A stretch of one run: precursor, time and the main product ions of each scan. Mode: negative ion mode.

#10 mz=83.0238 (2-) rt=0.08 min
strong (>30%): 83.0238
medium (5-30%): 62.0523 78.3656
weak (<5%): 78.3611 60.0844 63.8313 60.8950 53.9536 59.1966

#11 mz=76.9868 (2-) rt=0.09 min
strong (>30%): 59.9841
weak (<5%): 84.4600 76.9868

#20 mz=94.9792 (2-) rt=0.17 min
strong (>30%): 94.9793 76.9688

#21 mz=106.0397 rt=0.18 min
strong (>30%): 106.0398
medium (5-30%): 65.0134 64.0182 62.0520 98.0654 89.1193 86.0818

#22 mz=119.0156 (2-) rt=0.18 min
strong (>30%): 119.0157 94.9794 76.9688
medium (5-30%): 60.9739 88.4666 78.3660 100.6084 63.8327 100.6540 121.6264
weak (<5%): 84.4643 137.0270 61.2518 62.7127

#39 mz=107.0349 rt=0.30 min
strong (>30%): 65.0132 107.0351
medium (5-30%): 66.0086

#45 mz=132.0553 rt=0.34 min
strong (>30%): 132.0552 67.0290 91.0293 105.0445 81.0448
medium (5-30%): 65.0132 69.8996 54.0516 62.0538 83.1184 59.9552 66.8816

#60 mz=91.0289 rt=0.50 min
strong (>30%): 91.0289 50.0024
medium (5-30%): 62.0540 64.0180 61.9158 61.9326

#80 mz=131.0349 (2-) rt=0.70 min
strong (>30%): 131.0349 89.0133 65.0134
medium (5-30%): 90.0084 84.4631 61.7812 62.5902 88.4679 87.9757 62.0535 60.3395 78.3646 71.6274 115.5474

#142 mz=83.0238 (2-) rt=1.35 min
strong (>30%): 83.0239
medium (5-30%): 62.5902
weak (<5%): 88.4676 78.3676 62.0542 67.1836 60.7271 64.1142 95.7064 69.8990 70.9438 61.7828 55.6531 70.8035

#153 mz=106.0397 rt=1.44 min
strong (>30%): 106.0398
medium (5-30%): 65.0133 64.0180
weak (<5%): 62.0544 61.9164 69.9019 85.9695 91.1153

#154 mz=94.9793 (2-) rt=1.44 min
strong (>30%): 94.9794 76.9688

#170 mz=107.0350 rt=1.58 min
strong (>30%): 65.0133 107.0351
medium (5-30%): 66.0085

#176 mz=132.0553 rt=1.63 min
strong (>30%): 132.0554 91.0289 67.0290 105.0446
medium (5-30%): 65.0131 62.0561 81.0449 105.8885 110.1505 59.9537 69.9024 66.0217

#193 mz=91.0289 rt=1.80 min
strong (>30%): 91.0290 50.0024
medium (5-30%): 61.9309 62.0540 69.8990 77.9968

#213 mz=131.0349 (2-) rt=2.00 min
strong (>30%): 131.0349 89.0132
medium (5-30%): 65.0132 78.3650 90.0085 61.6476 62.0556 63.5548 69.8988 61.2501 66.8795 67.9925 134.0045 84.4605

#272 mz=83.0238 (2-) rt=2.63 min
strong (>30%): 83.0239
medium (5-30%): 88.4679 64.1133
weak (<5%): 78.3643 62.7580 63.8323 60.3401 62.0553 63.4141 62.7356 94.4325 51.8298 69.9009 61.9301

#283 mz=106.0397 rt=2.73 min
strong (>30%): 106.0398
medium (5-30%): 65.0133 64.0180
weak (<5%): 62.0552 68.0986 69.9012 64.9683 60.9901 61.9319 58.0572

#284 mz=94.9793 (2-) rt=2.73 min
strong (>30%): 94.9794 76.9688

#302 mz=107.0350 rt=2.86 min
strong (>30%): 65.0133 107.0352
medium (5-30%): 66.0085

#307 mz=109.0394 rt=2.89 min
strong (>30%): 67.0290 109.0395
medium (5-30%): 58.0287 82.0285 59.9555 69.9003 68.0129 50.0025 62.0524 65.0134
weak (<5%): 53.9750 60.9884 52.0355

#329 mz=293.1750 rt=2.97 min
strong (>30%): 236.1048 221.1539 220.1461 293.1760
medium (5-30%): 205.1227 148.0515 177.0908 71.0124 66.8810
weak (<5%): 193.1585

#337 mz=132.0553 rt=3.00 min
strong (>30%): 132.0554 91.0292 67.0288
medium (5-30%): 81.0444 105.0446 88.8892 62.0534 69.9006 59.9553 60.0838 95.0581

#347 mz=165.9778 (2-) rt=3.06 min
strong (>30%): 165.9779
medium (5-30%): 134.0058 57.9744
weak (<5%): 78.3650 150.0087 62.0538 84.4592 60.6000 98.0636 57.9714 60.7268 100.6540 61.6471 64.5410

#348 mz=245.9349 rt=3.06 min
strong (>30%): 165.9779
medium (5-30%): 134.0060 57.9746

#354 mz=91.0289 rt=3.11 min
strong (>30%): 91.0289 50.0023
medium (5-30%): 64.0180 69.8976 85.9669 74.9895 54.0585 84.0309

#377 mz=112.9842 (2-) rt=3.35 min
strong (>30%): 68.9945
weak (<5%): 78.3659 61.1199

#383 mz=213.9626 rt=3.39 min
strong (>30%): 213.9629 134.0057
medium (5-30%): 57.9745 150.0007
weak (<5%): 187.0626 62.0503 120.1391

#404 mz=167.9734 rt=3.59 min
strong (>30%): 167.9736
medium (5-30%): 136.0015 134.0055 57.9744 59.9703
weak (<5%): 102.0334 54.0514 66.8808 61.9303 69.8977 61.9149 147.1622

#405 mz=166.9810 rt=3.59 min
strong (>30%): 166.9811
medium (5-30%): 135.0094 57.9744
weak (<5%): 134.0057 103.0376 58.9779 62.0530 102.0331 69.8992 70.0517

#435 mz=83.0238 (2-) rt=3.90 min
strong (>30%): 83.0239
medium (5-30%): 78.3638 61.9146 69.8983 88.4661 63.4165 78.3343 60.9886 60.7281
weak (<5%): 61.9302 62.1842 96.1994 61.9793 66.1352

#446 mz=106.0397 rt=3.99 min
strong (>30%): 106.0398
medium (5-30%): 65.0133 64.0180
weak (<5%): 62.0555 51.9325 60.0134

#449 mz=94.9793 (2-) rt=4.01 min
strong (>30%): 76.9688 94.9793

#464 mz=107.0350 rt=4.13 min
strong (>30%): 65.0133 107.0352
medium (5-30%): 66.0085

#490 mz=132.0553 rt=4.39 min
strong (>30%): 132.0556 67.0290 91.0289 105.0442 69.9006
medium (5-30%): 81.0444 62.0532 65.0132 60.9887 126.9210 90.0509 61.9322

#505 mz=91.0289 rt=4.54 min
strong (>30%): 91.0289 50.0023
medium (5-30%): 74.9898 64.0179 62.0554 62.0521 63.0475 61.9150

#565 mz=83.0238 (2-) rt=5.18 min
strong (>30%): 83.0238
medium (5-30%): 78.3637 63.4137 69.8999 61.9155 62.1833 61.9290 78.3330 61.5141
weak (<5%): 55.0891

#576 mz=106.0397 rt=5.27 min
strong (>30%): 106.0398
medium (5-30%): 65.0133 64.0181
weak (<5%): 61.9303 62.0527

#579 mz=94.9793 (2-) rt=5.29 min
strong (>30%): 76.9688 94.9794

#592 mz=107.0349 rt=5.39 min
strong (>30%): 65.0133 107.0351
medium (5-30%): 66.0085

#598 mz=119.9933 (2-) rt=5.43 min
strong (>30%): 119.9935
medium (5-30%): 76.9513 63.9612
weak (<5%): 78.3648 100.6532 62.0524 88.4657 76.4772 63.2752 78.3305 78.7870 77.2899 115.4906 84.4584

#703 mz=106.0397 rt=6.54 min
strong (>30%): 106.0398
medium (5-30%): 65.0133 64.0180
weak (<5%): 69.8997 61.9286 82.8902 66.8799

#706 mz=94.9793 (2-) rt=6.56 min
strong (>30%): 76.9688 94.9793

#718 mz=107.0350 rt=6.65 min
strong (>30%): 65.0133 107.0352
medium (5-30%): 66.0085

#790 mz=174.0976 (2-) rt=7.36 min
strong (>30%): 156.0742 174.0977
medium (5-30%): 75.0117 84.4589 87.9749
weak (<5%): 78.3627 60.4685 100.6524 78.3336 155.9464 60.7918 83.2325 88.4667 115.5488

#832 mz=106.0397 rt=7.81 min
strong (>30%): 106.0398
medium (5-30%): 64.0181 65.0133
weak (<5%): 62.0529 64.0411

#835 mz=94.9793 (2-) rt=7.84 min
strong (>30%): 76.9688 94.9793

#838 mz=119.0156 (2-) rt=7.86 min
strong (>30%): 119.0157 76.9688 94.9793
medium (5-30%): 60.9740 78.3640 88.4648 64.9684 69.8990 62.7354 117.0001 134.0116 59.7022 60.3394 134.3457

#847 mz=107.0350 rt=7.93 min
strong (>30%): 65.0133 107.0351
medium (5-30%): 66.0086 60.9875 69.8992
weak (<5%): 56.0731 60.0824 51.9636

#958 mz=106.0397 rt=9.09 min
strong (>30%): 106.0399
medium (5-30%): 64.0181 65.0133 62.0505 59.0723 87.0740 69.9001

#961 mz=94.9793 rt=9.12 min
strong (>30%): 76.9688 94.9793

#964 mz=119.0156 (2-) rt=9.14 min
strong (>30%): 119.0158 76.9688 94.9794
medium (5-30%): 60.9739 117.0005 84.4571 89.1200 61.9142 63.4156 62.0514 134.0076 100.6565 101.0052 62.7365

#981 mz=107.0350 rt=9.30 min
strong (>30%): 65.0132 107.0353
medium (5-30%): 66.0084 62.0501 61.9291 60.9900 69.9028

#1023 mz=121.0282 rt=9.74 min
strong (>30%): 121.0279 84.4586 62.0523 61.5149 62.5898 88.4686 77.1154
medium (5-30%): 115.5463 78.3679 87.6483 61.4490 112.6428 60.7823 62.7362

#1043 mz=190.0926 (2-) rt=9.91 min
strong (>30%): 190.0928 172.0690
medium (5-30%): 127.0759 75.0116 99.0534
weak (<5%): 61.6486 62.0525 84.4610 69.8983 60.7289 60.8574 134.0118 88.4647 62.4547

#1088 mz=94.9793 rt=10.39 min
strong (>30%): 76.9688 94.9794

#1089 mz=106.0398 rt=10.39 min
strong (>30%): 106.0400
medium (5-30%): 64.0181 65.0131 69.8981 61.9158 97.0597

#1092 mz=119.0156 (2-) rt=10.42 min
strong (>30%): 119.0158 76.9688 94.9793
medium (5-30%): 60.9739 101.0053 60.8577 88.4667 91.7188 59.3228 80.9494 134.0082
weak (<5%): 83.8201 106.4367 84.4576

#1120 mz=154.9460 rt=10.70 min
strong (>30%): 154.9462
weak (<5%): 62.0521 69.9008 134.0110 76.9689 70.8868 63.0574

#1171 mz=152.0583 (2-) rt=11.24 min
strong (>30%): 107.0652 134.0478 152.0586
weak (<5%): 84.4590

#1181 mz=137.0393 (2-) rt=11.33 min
strong (>30%): 92.0462 137.0392
medium (5-30%): 119.0159 62.0503 78.3638 74.0228 61.6490 134.0101 88.4675 84.4577 62.3181 58.8235 63.2770 59.3212

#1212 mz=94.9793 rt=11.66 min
strong (>30%): 76.9688 94.9794

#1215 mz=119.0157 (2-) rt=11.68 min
strong (>30%): 119.0157 76.9689 94.9793
medium (5-30%): 60.9738 84.4604 64.5405 78.3665 64.1149 61.9263 75.9608 82.7755 86.8545 115.5496 88.4683

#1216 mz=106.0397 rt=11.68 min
strong (>30%): 106.0398
medium (5-30%): 64.0180 65.0134 62.0516 69.9001 79.9532 88.8895 67.9461

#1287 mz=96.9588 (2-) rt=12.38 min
strong (>30%): 78.9578 96.9589
medium (5-30%): 79.9562

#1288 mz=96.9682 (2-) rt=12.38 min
strong (>30%): 78.9578
medium (5-30%): 79.9562

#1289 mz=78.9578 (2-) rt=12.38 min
strong (>30%): 78.9578
weak (<5%): 60.4681 59.4482 88.4650 62.0509 63.0001 59.0726 62.9629 69.8986 61.2519 84.4602 61.9270 87.0741 62.7251

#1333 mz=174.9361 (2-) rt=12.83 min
strong (>30%): 174.9363 156.9256
medium (5-30%): 94.9793 76.9688 78.9578 96.9588
weak (<5%): 84.4585 88.4680 78.3661

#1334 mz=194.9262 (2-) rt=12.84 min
strong (>30%): 96.9588
medium (5-30%): 214.8721

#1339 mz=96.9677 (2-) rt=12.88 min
strong (>30%): 79.9561 78.9578

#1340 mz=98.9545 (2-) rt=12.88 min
strong (>30%): 98.9548
medium (5-30%): 81.9519
weak (<5%): 60.4688 78.3643 88.4652 81.9602 62.0521 84.4585 60.8577 115.5496 86.8514 64.6833 100.6520 63.1380

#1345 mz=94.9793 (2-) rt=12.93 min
strong (>30%): 76.9688 94.9793

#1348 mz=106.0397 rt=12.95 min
strong (>30%): 106.0400 65.0134
medium (5-30%): 62.0511 69.8984

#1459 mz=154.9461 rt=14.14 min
strong (>30%): 154.9462
weak (<5%): 62.0515 69.8989 61.9163 84.0332

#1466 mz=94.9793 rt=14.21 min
strong (>30%): 76.9688 94.9794

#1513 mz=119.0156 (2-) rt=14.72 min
strong (>30%): 119.0157 76.9688 94.9794
medium (5-30%): 60.9739 84.4543 62.0484 88.4630 61.6478 78.3618 69.8969 59.9662 101.0051 71.4619 84.4590

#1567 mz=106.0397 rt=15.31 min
strong (>30%): 106.0397
medium (5-30%): 64.0182 65.0133 62.0522 63.0014 88.8857 59.9556

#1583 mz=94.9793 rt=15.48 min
strong (>30%): 94.9793 76.9688

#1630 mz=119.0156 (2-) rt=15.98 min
strong (>30%): 119.0157 76.9688 94.9793
medium (5-30%): 60.9737 88.4674 134.0042 117.0002 78.3625 60.8571 101.0053 61.6498 62.1845 84.4594 69.8995

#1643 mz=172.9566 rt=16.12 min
strong (>30%): 154.9462
medium (5-30%): 172.9568 76.9687

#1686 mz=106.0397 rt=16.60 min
strong (>30%): 106.0401 62.0490
medium (5-30%): 61.9276 64.0180 78.8733 69.9006

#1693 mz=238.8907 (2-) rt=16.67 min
strong (>30%): 238.8911 158.9242
medium (5-30%): 78.9578
weak (<5%): 220.8812

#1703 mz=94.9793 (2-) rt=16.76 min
strong (>30%): 94.9794 76.9688

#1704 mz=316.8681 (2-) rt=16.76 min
strong (>30%): 298.8582 280.8474
medium (5-30%): 78.9579 211.9621 316.8688 218.8919 236.9025 211.9371
weak (<5%): 88.4635 60.8571

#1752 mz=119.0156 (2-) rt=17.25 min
strong (>30%): 119.0157 76.9688 94.9793
medium (5-30%): 60.9738 101.0054 78.3624 75.9607 62.0506 63.4155 88.4676 59.3224 100.6537 61.9257 115.4927

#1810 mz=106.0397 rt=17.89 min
strong (>30%): 106.0398
medium (5-30%): 65.0132 61.9161 62.0495

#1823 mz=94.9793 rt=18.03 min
strong (>30%): 76.9688 94.9794

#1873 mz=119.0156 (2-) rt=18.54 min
strong (>30%): 119.0157 76.9688 94.9794
medium (5-30%): 60.9739 84.4559 62.0491 137.0258 75.9610 78.3626 101.0051 62.3190 78.3673 60.4689 117.0000

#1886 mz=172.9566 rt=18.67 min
strong (>30%): 154.9462
medium (5-30%): 172.9569 76.9687

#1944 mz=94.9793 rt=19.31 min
strong (>30%): 76.9688 94.9793

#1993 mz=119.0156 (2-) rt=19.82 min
strong (>30%): 119.0157 76.9688 94.9794
medium (5-30%): 60.9739 61.6477 84.4565 78.3636 69.9000 61.2528 137.0265 62.0482 100.6552 61.2497 88.4685

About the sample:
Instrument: Thermo Q Exactive Orbitrap
Preparation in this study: Retinas extracted in 80% methanol with isotope-labelled amino acid standards, bead homogenized, dried, reconstituted in water. Z-HILIC/pHILIC column, pH 9 gradient, Q Exactive Orbitrap with polarity switching.
Sample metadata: material: internal standard mix; run type: standard; chromatography: HILIC; SeQuant ZIC-pHILIC (150 x 2.1mm, 5um); sample source: Internal Std
Study: Exogenous L-serine supply protects against retinopathy of prematurity in a murine model
